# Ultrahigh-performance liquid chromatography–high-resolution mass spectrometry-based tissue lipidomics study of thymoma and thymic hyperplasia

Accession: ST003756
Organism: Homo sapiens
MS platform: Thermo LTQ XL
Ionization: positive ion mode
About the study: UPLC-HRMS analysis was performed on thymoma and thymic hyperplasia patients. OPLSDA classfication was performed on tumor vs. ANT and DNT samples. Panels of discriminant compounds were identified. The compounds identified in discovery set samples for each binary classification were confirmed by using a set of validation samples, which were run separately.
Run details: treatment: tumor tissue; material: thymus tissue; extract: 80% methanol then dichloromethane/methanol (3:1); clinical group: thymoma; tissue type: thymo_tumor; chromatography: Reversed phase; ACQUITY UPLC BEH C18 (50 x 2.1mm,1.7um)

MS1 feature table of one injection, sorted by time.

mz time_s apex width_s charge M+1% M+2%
624.627 927 1.9e4 37 - - -
116.106 927 1.2e4 77 - - -
886.748 928 9.1e4 13 1 50 5
383.330 928 9.8e3 6 - - -
379.000 928 9.3e3 92 - - -
679.706 929 2.6e4 8 1 43 -
874.321 930 1.8e4 7 1 64 44
608.632 930 9.5e3 7 1 45 -
872.708 931 2.5e4 9 1 51 16
912.764 932 8.6e4 12 1 55 -
715.584 932 1.4e4 11 1 42 -
196.807 932 1.1e4 5 - - -
833.840 934 2.3e4 7 1 52 15
676.658 934 1.4e4 10 1 48 -
980.275 935 2.7e4 6 1 87 68
843.729 936 3.6e4 9 1 52 12
744.651 936 1.7e4 10 1 36 -
909.792 936 1.3e4 14 - - -
196.804 936 1.1e4 9 - - -
816.705 937 5.7e4 10 1 41 -
788.674 937 4.5e4 11 1 48 -
695.700 937 1.9e4 6 1 43 -
699.593 937 1.4e4 11 1 31 -
665.691 938 8.6e4 8 1 33 6
577.601 938 2.6e4 8 1 38 -
966.809 938 2.0e4 27 1 58 -
240.268 938 2.0e4 6 - - -
586.590 938 1.8e4 8 1 44 -
880.758 938 1.2e4 15 1 78 -
691.705 938 1.2e4 8 1 50 -
894.800 938 1.0e4 9 - - -
906.774 939 7.9e4 10 1 51 -
619.612 939 6.4e4 6 1 27 -
534.559 939 5.3e4 5 1 27 -
268.300 939 5.1e4 6 1 12 -
139.122 939 1.7e4 70 - - -
639.674 939 1.5e4 7 1 42 -
838.747 939 1.1e4 22 1 64 -
551.585 939 7.8e3 7 - - -
960.820 940 9.6e4 11 1 60 -
864.764 940 6.1e4 19 1 51 -
830.661 940 2.8e4 6 1 46 -
812.673 940 8.9e3 6 - - -
837.735 940 8.2e3 35 - - -
103.111 941 9.0e4 79 - - -
814.688 941 2.5e4 17 - - -
842.721 942 1.6e4 16 - - -
986.834 943 7.8e3 27 - - -
862.747 944 4.3e4 39 - - -
962.835 944 2.7e4 24 1 63 17
724.643 944 1.7e4 13 1 47 -
104.982 944 1.3e4 9 - - -
588.606 945 2.6e4 6 1 35 -
842.588 945 1.2e4 13 1 57 -
664.658 945 8.7e3 8 1 59 -
779.692 946 1.4e4 12 1 19 -
196.806 946 1.0e4 21 - - -
871.735 946 8.2e3 13 - - -
896.789 946 7.9e3 8 1 72 -
561.569 947 3.7e4 6 1 34 -
101.868 947 3.3e4 14 - - -
750.658 947 2.0e4 13 1 50 -
893.718 947 8.6e3 12 1 58 -
101.644 947 7.9e3 9 - - -
968.824 948 2.5e4 19 1 46 -
104.758 948 1.8e4 11 - - -
970.840 948 1.2e4 14 - - -
710.641 949 1.4e4 7 1 53 -
113.107 950 5.7e4 52 - - -
858.728 950 8.9e3 9 1 64 -
892.737 951 2.0e4 7 1 65 -
920.767 951 1.6e4 7 - - -
102.258 951 9.8e3 5 - - -
802.688 951 8.1e3 18 - - -
948.339 952 2.7e4 8 1 89 63
840.705 952 1.5e4 10 1 58 -
904.793 952 9.4e3 16 1 71 -
878.778 952 9.1e3 17 - - -
869.739 952 8.2e3 9 - - -
118.086 953 9.6e4 133 1 4 -
866.779 953 3.6e4 15 1 53 26
895.813 953 2.9e4 9 - - -
804.705 953 1.5e4 14 - - -
100.111 953 1.0e4 68 - - -
593.596 954 2.8e4 7 1 34 -
460.267 954 9.9e3 5 - - -
936.819 955 2.4e4 25 1 53 -
776.673 955 1.5e4 12 1 61 -
743.614 955 1.1e4 5 1 44 -
196.808 956 1.0e4 3 - - -
769.629 958 1.2e4 6 1 54 -
221.060 962 1.8e4 89 - - -
103.111 964 1.0e5 25 - - -
693.721 964 2.3e4 6 1 51 -
1061.822 964 2.0e4 8 1 53 21
972.855 964 1.0e4 14 1 68 -
588.606 965 6.3e4 6 1 36 -
866.720 965 1.7e4 13 1 45 -
872.758 965 1.6e4 8 - - -
268.299 965 1.1e4 6 - - -
605.632 965 9.4e3 6 1 35 -
104.982 965 8.0e3 6 - - -
726.658 966 1.6e4 13 1 46 18
780.706 968 6.5e4 11 - - -
752.675 968 6.2e4 12 1 38 -
918.753 968 1.8e4 16 - - -
117.138 968 1.1e4 75 - - -
783.768 969 1.0e4 10 1 55 25
886.745 969 7.8e3 9 - - -
1037.821 969 7.7e3 8 1 76 -
621.627 970 4.1e4 6 1 33 -
944.768 970 2.8e4 7 1 72 -
1022.358 970 2.5e4 7 1 95 73
102.533 970 1.7e4 6 - - -
102.645 970 9.2e3 4 - - -
971.843 970 9.0e3 18 - - -
778.691 971 8.5e4 13 1 41 -
145.169 971 6.2e4 97 - - -
104.106 971 2.6e4 95 - - -
972.798 971 1.7e4 7 1 84 -
821.805 971 7.8e3 5 1 42 -
116.143 972 5.3e4 98 - - -
171.149 972 3.8e4 132 - - -
805.709 972 1.8e4 16 - - -
919.755 972 1.3e4 15 - - -
121.120 972 8.2e3 9 - - -
806.722 973 8.6e4 11 1 42 -
436.341 973 6.6e4 76 1 19 -
847.820 973 1.5e4 7 1 58 -
802.761 973 1.5e4 7 1 59 -
830.721 973 1.5e4 20 1 66 -
858.752 973 1.2e4 11 1 71 -
922.841 974 9.6e4 5 1 52 15
324.216 974 6.6e4 81 1 13 -
894.809 974 5.4e4 7 - - -
948.855 974 2.2e4 9 1 66 25
833.740 974 1.8e4 12 1 28 -
130.158 974 1.7e4 26 - - -
857.815 974 1.1e4 8 - - -
896.826 974 1.1e4 7 1 55 -
103.111 975 9.8e4 5 - - -
897.772 975 5.8e4 14 - - -
804.706 976 4.4e4 15 - - -
884.767 976 1.1e4 8 - - -
856.737 977 1.3e4 8 1 66 -
771.645 979 1.2e4 7 1 47 -
950.800 979 7.9e3 13 1 47 -
797.661 980 1.1e4 9 1 60 -
823.676 981 1.6e4 8 1 61 18
844.778 981 9.6e3 10 1 49 -
849.692 982 2.1e4 8 1 45 -
945.770 982 8.2e3 6 - - -
795.707 982 7.8e3 7 - - -
1068.346 985 5.5e4 7 1 97 85
785.784 985 4.1e4 8 1 43 10
1096.375 985 1.7e4 8 1 99 77
830.841 985 1.4e4 10 1 56 -
196.804 985 1.2e4 27 - - -
917.695 985 9.1e3 11 1 75 -
102.757 986 7.2e4 8 - - -
102.869 986 4.3e4 8 - - -
897.810 986 9.0e3 6 - - -
871.792 986 7.8e3 8 - - -
875.707 987 2.7e4 8 1 49 15
901.721 987 2.4e4 8 1 61 20
794.705 987 1.3e4 5 - - -
891.681 987 1.0e4 11 - - -
946.783 988 1.0e5 7 1 60 -
974.814 988 3.5e4 8 1 71 -
102.309 988 2.8e4 5 - - -
811.799 988 1.7e4 11 1 48 17
820.719 988 1.1e4 6 - - -
888.762 988 9.5e3 7 1 73 -
871.727 988 8.1e3 7 - - -
132.101 989 8.7e4 196 1 2 -
754.690 989 4.8e4 13 1 39 13
856.858 989 9.0e3 12 1 48 -
972.798 989 8.6e3 20 - - -
103.111 990 1.1e5 13 - - -
804.778 991 2.7e4 7 1 59 19
849.836 992 2.1e4 7 1 58 22
238.094 993 1.3e4 5 - - -
884.769 994 6.8e4 6 1 48 -
912.798 994 3.7e4 6 1 56 18
976.829 994 3.3e4 6 1 61 23
105.648 995 1.9e4 4 - - -
927.736 995 9.0e3 5 1 54 -
102.533 996 4.3e4 6 - - -
102.645 996 2.2e4 5 - - -
808.720 997 8.6e3 14 - - -
885.845 997 8.4e3 9 1 63 -
1143.364 998 2.4e4 7 1 72 43
1142.364 998 1.9e4 8 - - -
799.677 998 9.6e3 5 1 80 -
822.780 998 7.8e3 4 - - -
820.718 999 2.7e4 5 - - -
867.682 999 1.1e4 8 1 55 -
825.691 999 2.0e4 8 1 56 23
847.717 999 1.5e4 8 1 85 -
846.829 999 1.5e4 8 - - -
846.692 999 1.2e4 11 - - -
846.855 999 9.4e3 6 - - -
851.708 1000 3.1e4 9 1 61 14
841.667 1000 9.8e3 6 - - -
847.788 1001 2.7e4 7 1 60 67
872.864 1001 2.6e4 8 1 56 30
872.895 1001 2.2e4 7 - - -
872.643 1001 1.7e4 5 2 64 -
429.150 1001 1.1e4 4 - - -
211.691 1001 1.1e4 7 - - -
873.027 1001 8.8e3 6 - - -
873.803 1002 6.5e4 7 1 50 -
823.742 1002 3.6e4 6 - - -
196.804 1002 2.8e4 4 - - -
873.836 1002 2.5e4 7 - - -
198.688 1002 2.1e4 9 - - -
273.493 1002 1.8e4 8 - - -
224.699 1002 1.3e4 7 - - -
218.446 1002 1.3e4 7 - - -
899.858 1002 1.2e4 5 - - -
956.862 1002 1.1e4 6 - - -
926.847 1002 1.0e4 9 1 92 -
882.756 1002 8.5e3 6 - - -
926.776 1002 8.5e3 12 - - -
225.202 1002 8.1e3 8 - - -
873.750 1003 7.7e4 8 - - -
877.722 1003 6.4e4 9 1 61 19
929.830 1003 4.1e4 5 1 13 -
903.735 1003 3.1e4 9 1 72 -
218.195 1003 2.5e4 7 2 28 -
902.829 1003 1.8e4 7 - - -
954.846 1003 1.8e4 5 - - -
198.684 1003 1.8e4 7 - - -
873.867 1003 1.6e4 6 - - -
920.713 1003 1.5e4 6 - - -
901.773 1003 1.4e4 6 - - -
948.854 1003 8.3e3 11 - - -
102.981 1004 9.2e4 9 - - -
899.763 1004 3.0e4 6 - - -
876.771 1004 2.1e4 6 - - -
898.726 1004 1.8e4 6 1 71 86
873.895 1004 1.5e4 7 - - -
965.603 1004 8.9e3 10 - - -
103.093 1005 5.1e4 9 - - -
872.826 1005 4.8e4 7 1 70 -
872.706 1005 3.6e4 7 1 61 -
100.313 1005 3.0e4 7 - - -
929.821 1005 2.9e4 9 - - -
283.741 1005 2.7e4 8 - - -
196.801 1005 2.6e4 11 - - -
893.696 1005 2.4e4 9 1 65 -
901.836 1005 1.5e4 7 - - -
910.782 1005 1.5e4 7 1 58 -
787.799 1005 9.5e3 5 - - -
102.533 1006 3.2e4 5 - - -
813.815 1006 3.1e4 7 1 57 -
919.711 1006 1.7e4 12 - - -
198.685 1006 1.4e4 4 - - -
102.644 1006 1.2e4 4 - - -
251.143 1006 1.1e4 32 - - -
916.793 1006 9.0e3 4 - - -
976.829 1007 1.9e4 12 1 93 -
198.680 1007 1.1e4 9 - - -
460.267 1007 9.9e3 9 - - -
432.237 1007 8.8e3 4 - - -
265.195 1007 7.7e3 105 - - -
862.766 1008 1.4e4 12 - - -
858.873 1008 9.0e3 9 - - -
132.101 1009 7.9e4 27 - - -
388.392 1009 9.7e3 18 - - -
786.779 1010 1.4e4 9 1 51 -
196.799 1010 1.0e4 8 - - -
865.721 1010 9.3e3 6 1 49 -
978.845 1011 5.4e4 7 1 57 22
927.793 1011 8.2e3 8 - - -
121.124 1011 8.2e3 7 - - -
929.752 1011 8.0e3 8 1 77 -
177.033 1011 1.0e5 9 - - -
102.757 1011 6.1e4 9 - - -
102.869 1011 3.5e4 8 - - -
105.872 1011 2.2e4 6 - - -
900.826 1011 1.3e4 5 - - -
812.795 1011 9.5e3 9 - - -
144.101 1011 9.2e3 30 - - -
324.216 1012 5.4e4 11 - - -
912.798 1012 2.4e4 8 1 60 -
436.341 1013 4.3e4 11 - - -
940.828 1013 9.4e3 8 1 81 -
198.681 1016 8.6e3 3 - - -
900.899 1017 1.7e4 8 - - -
827.708 1017 1.6e4 8 1 54 -
852.772 1017 1.1e4 10 - - -
874.843 1018 7.3e4 11 1 42 46
853.723 1018 3.1e4 12 - - -
900.859 1018 3.0e4 10 1 56 -
848.890 1018 1.8e4 5 - - -
901.836 1019 4.6e4 8 - - -
875.846 1019 3.9e4 8 1 41 -
901.756 1019 3.4e4 8 - - -
905.752 1019 3.1e4 10 1 45 -
874.998 1019 2.2e4 4 - - -
225.203 1019 1.7e4 7 - - -
875.633 1019 1.6e4 5 - - -
198.686 1019 1.4e4 12 - - -
874.411 1019 1.3e4 4 - - -
874.540 1019 1.2e4 5 2 141 -
218.824 1019 1.1e4 5 - - -
225.706 1019 1.1e4 9 - - -
212.446 1019 1.1e4 8 - - -
215.410 1019 8.4e3 4 - - -
196.804 1020 4.7e4 5 - - -
218.699 1020 4.3e4 7 2 27 -
283.741 1020 3.7e4 8 - - -
895.712 1020 3.2e4 9 1 69 -
198.680 1020 3.1e4 5 - - -
218.950 1020 2.4e4 7 - - -
875.009 1020 1.9e4 5 - - -
198.688 1020 1.8e4 6 - - -
212.195 1020 1.8e4 8 - - -
429.143 1020 1.7e4 5 - - -
858.755 1020 1.5e4 8 - - -
875.103 1020 1.3e4 4 - - -
875.073 1020 1.3e4 7 - - -
874.525 1020 1.3e4 5 2 68 -
225.453 1020 1.1e4 7 - - -
957.863 1020 9.5e3 9 - - -
1142.263 1020 8.0e3 9 - - -
103.205 1021 8.8e4 11 - - -
879.737 1021 7.4e4 10 1 57 20
879.808 1021 3.7e4 11 - - -
875.705 1021 3.4e4 10 - - -
854.727 1021 2.2e4 10 1 41 -
601.483 1021 1.4e4 4 - - -
196.724 1021 1.3e4 6 - - -
869.698 1021 1.3e4 10 1 65 -
198.677 1021 1.1e4 7 - - -
221.915 1021 8.1e3 6 - - -
102.091 1022 8.0e4 137 - - -
902.844 1022 4.9e4 8 1 41 -
874.881 1022 3.8e4 5 - - -
273.493 1022 3.1e4 6 - - -
198.683 1022 3.0e4 4 - - -
903.774 1022 2.4e4 7 - - -
904.798 1022 1.9e4 10 - - -
900.722 1022 1.8e4 5 1 89 78
902.880 1022 1.6e4 9 - - -
903.867 1022 1.3e4 10 - - -
921.727 1022 1.1e4 13 1 81 -
857.764 1022 9.9e3 9 - - -
840.743 1022 9.8e3 7 - - -
958.878 1022 9.8e3 10 1 92 -
241.394 1022 8.5e3 4 - - -
103.316 1023 4.2e4 11 - - -
931.849 1023 3.5e4 7 - - -
100.537 1023 3.3e4 9 - - -
928.872 1023 1.0e4 9 - - -
978.843 1024 1.2e4 7 1 71 -
102.981 1025 3.5e4 7 - - -
103.093 1026 2.0e4 6 - - -
814.810 1027 2.1e4 10 1 54 19
867.739 1027 8.0e3 6 1 72 -
914.814 1028 4.2e4 8 - - -
980.860 1028 2.9e4 8 1 82 34
101.872 1028 1.2e4 4 - - -
324.216 1029 7.1e4 10 1 17 -
116.143 1029 5.7e4 11 - - -
942.844 1030 1.5e4 11 1 82 -
708.509 1030 8.9e3 11 1 54 -
829.725 1030 8.7e3 5 1 54 -
880.833 1030 7.8e3 4 - - -
748.525 1033 2.0e4 7 1 39 -
876.745 1034 5.1e4 7 - - -
902.753 1034 2.1e4 8 1 48 -
904.769 1034 1.6e4 7 - - -
878.747 1034 1.4e4 8 - - -
877.073 1034 7.7e3 5 - - -
881.753 1035 7.7e4 9 1 52 19
103.540 1035 4.3e4 10 - - -
198.688 1035 2.1e4 5 - - -
1152.926 1035 2.1e4 8 1 103 47
877.690 1035 1.9e4 5 - - -
877.732 1035 1.7e4 8 - - -
794.740 1035 1.3e4 11 - - -
877.914 1035 1.3e4 6 - - -
876.573 1035 1.2e4 5 3 228 -
877.970 1035 1.2e4 5 - - -
877.122 1035 1.1e4 8 2 105 -
544.338 1035 9.9e3 10 - - -
850.678 1035 9.8e3 6 - - -
850.708 1035 9.5e3 7 - - -
219.328 1035 8.9e3 5 - - -
103.429 1036 7.7e4 11 - - -
903.848 1036 3.8e4 12 - - -
196.801 1036 3.5e4 5 - - -
219.203 1036 3.2e4 7 2 26 -
907.768 1036 2.9e4 11 - - -
283.741 1036 2.8e4 8 - - -
897.727 1036 2.1e4 10 - - -
219.454 1036 1.6e4 8 - - -
877.652 1036 1.5e4 4 - - -
